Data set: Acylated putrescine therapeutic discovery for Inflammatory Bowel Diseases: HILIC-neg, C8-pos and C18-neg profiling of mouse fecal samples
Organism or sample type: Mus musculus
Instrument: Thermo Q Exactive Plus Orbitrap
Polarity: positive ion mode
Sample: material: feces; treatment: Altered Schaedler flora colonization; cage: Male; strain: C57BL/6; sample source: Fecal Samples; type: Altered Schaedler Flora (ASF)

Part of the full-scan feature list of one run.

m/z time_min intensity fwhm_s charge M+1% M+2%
683.505 8.62 3.0e5 7 2 132 -
625.220 8.62 7.9e5 9 - - -
624.969 8.62 5.8e5 8 - - -
636.728 8.63 3.3e5 10 - - -
673.251 8.63 3.0e5 7 - - -
827.280 8.63 5.3e5 6 3 118 -
672.499 8.63 4.1e5 9 - - -
672.750 8.64 5.7e5 8 - - -
812.605 8.64 4.4e5 5 1 65 -
673.000 8.65 5.1e5 8 - - -
594.453 8.65 3.4e5 4 1 37 -
625.470 8.65 5.5e5 9 - - -
812.939 8.66 7.4e5 9 3 78 -
614.213 8.66 7.4e5 8 2 52 -
409.383 8.66 5.7e5 6 1 29 -
827.949 8.66 5.4e5 7 - - -
583.471 8.66 4.6e5 3 1 44 -
625.721 8.66 4.6e5 7 - - -
874.555 8.66 4.0e5 4 1 56 -
876.313 8.66 3.5e5 8 3 94 -
592.531 8.66 3.0e5 3 1 41 -
828.283 8.66 2.9e5 8 - - -
625.424 8.66 2.7e5 6 1 41 -
891.546 8.66 2.7e5 3 1 43 -
578.515 8.66 1.2e6 4 1 42 9
742.539 8.66 7.8e5 4 1 37 12
614.464 8.66 5.4e5 9 - - -
661.492 8.66 4.2e5 9 2 127 -
543.477 8.66 3.7e5 4 1 40 -
754.635 8.66 3.3e5 4 - - -
890.988 8.66 2.6e5 7 3 91 -
279.232 8.67 3.0e5 13 - - -
662.245 8.67 3.0e5 7 - - -
720.280 8.67 2.4e5 6 2 50 -
613.962 8.67 6.5e5 8 - - -
661.743 8.68 5.8e5 8 - - -
875.978 8.68 3.0e5 8 - - -
809.589 8.68 2.7e5 4 - - -
790.641 8.69 1.1e6 4 1 51 15
692.523 8.69 8.1e5 4 1 42 10
603.535 8.69 3.8e5 4 1 35 -
698.267 8.69 3.3e5 8 - - -
756.552 8.69 4.5e5 4 1 47 -
880.592 8.69 3.8e5 4 1 54 -
798.599 8.70 9.1e5 8 - - -
798.933 8.70 4.5e5 9 - - -
602.956 8.70 8.5e5 8 2 84 -
861.303 8.70 2.8e5 7 1 76 -
799.267 8.70 2.3e5 8 - - -
797.930 8.70 8.8e5 9 3 128 -
709.273 8.70 2.7e5 8 - - -
603.207 8.71 1.1e6 8 - - -
650.737 8.71 7.0e5 8 2 50 -
904.593 8.71 3.1e5 4 1 45 -
698.016 8.71 2.4e5 6 2 137 -
650.486 8.72 5.0e5 9 2 99 -
861.638 8.72 3.8e5 9 - - -
861.973 8.72 2.9e5 8 - - -
707.559 8.72 2.8e5 3 - - -
599.408 8.73 6.9e5 5 - - -
803.565 8.73 3.6e5 4 1 52 -
847.297 8.73 3.5e5 7 - - -
639.981 8.74 5.5e5 7 - - -
591.441 8.74 3.4e5 6 1 28 -
687.512 8.74 3.3e5 7 - - -
846.628 8.74 3.2e5 8 3 134 -
600.412 8.74 3.1e5 4 - - -
639.730 8.74 7.4e5 7 2 43 -
603.708 8.74 4.1e5 8 - - -
564.536 8.74 2.9e5 7 1 44 -
772.586 8.75 9.1e5 4 1 47 12
563.465 8.75 4.5e5 6 1 39 -
629.454 8.75 4.3e5 4 1 47 -
687.260 8.75 4.2e5 9 - - -
629.225 8.75 3.3e5 9 - - -
770.615 8.75 2.5e5 5 1 59 -
627.536 8.75 5.2e5 5 1 51 -
687.010 8.76 2.9e5 8 1 35 -
553.439 8.77 8.3e5 4 1 33 -
832.287 8.77 4.4e5 8 3 85 -
676.003 8.77 3.2e5 6 2 132 -
748.529 8.77 2.4e5 3 1 49 20
552.433 8.77 1.3e6 4 - - -
551.425 8.77 6.0e5 7 - - -
649.517 8.77 4.2e5 4 1 50 -
622.541 8.77 3.7e5 5 - - -
628.724 8.78 5.8e5 9 - - -
628.473 8.78 4.9e5 8 - - -
795.601 8.78 4.0e5 3 - - -
637.460 8.78 3.1e5 4 1 66 -
723.784 8.78 2.2e5 8 - - -
676.254 8.78 4.7e5 7 - - -
831.952 8.78 3.3e5 8 1 77 -
814.573 8.79 1.2e6 4 1 58 -
665.247 8.79 5.9e5 7 - - -
628.975 8.79 4.8e5 9 - - -
676.755 8.79 3.3e5 7 - - -
601.479 8.80 7.6e5 5 - - -
596.525 8.80 4.7e5 6 - - -
837.622 8.80 4.3e5 6 - - -
